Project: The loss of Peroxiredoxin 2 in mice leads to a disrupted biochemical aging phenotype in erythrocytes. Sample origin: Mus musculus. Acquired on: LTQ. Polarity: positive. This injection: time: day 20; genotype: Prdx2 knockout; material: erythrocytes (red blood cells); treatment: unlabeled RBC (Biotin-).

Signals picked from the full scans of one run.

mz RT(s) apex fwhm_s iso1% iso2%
216.1 309 1.1e5 2 - -
811.0 309 2.8e5 2 55 -
403.9 309 1.6e5 2 - -
412.2 309 1.1e5 5 36 -
362.1 309 1.1e5 3 - -
409.3 309 9.9e4 2 - -
431.4 309 9.8e4 3 - -
228.4 309 3.6e5 2 - -
428.3 309 3.4e5 3 33 20
394.5 309 2.0e5 2 - -
246.0 310 7.8e6 2 14 2
277.9 310 4.8e6 2 16 3
229.1 310 3.2e6 2 15 -
283.2 310 2.1e6 2 17 3
277.2 310 1.5e6 2 - -
762.3 310 7.9e5 2 46 29
251.2 310 5.3e5 2 16 -
542.7 310 3.1e5 2 23 13
537.3 310 2.7e5 2 15 -
276.3 310 2.5e5 2 - -
428.4 310 2.0e5 3 - -
510.4 310 1.8e5 2 - -
541.9 310 1.5e5 2 - -
260.1 310 1.0e5 2 - -
732.3 310 3.1e5 2 32 12
794.2 310 1.7e5 2 54 24
354.2 311 1.4e7 2 19 3
359.3 311 7.0e6 2 19 3
336.8 311 9.1e5 2 27 -
375.2 311 3.9e5 2 - -
336.1 311 2.8e5 2 - -
384.2 311 1.9e5 3 - -
389.3 311 1.7e5 2 - -
776.3 311 1.2e5 2 - -
324.3 312 2.5e7 2 22 3
346.3 312 2.4e6 2 22 4
647.1 312 2.2e6 1 50 11
323.6 312 3.5e6 2 - -
746.3 312 2.0e6 2 39 14
669.3 312 1.3e6 2 45 11
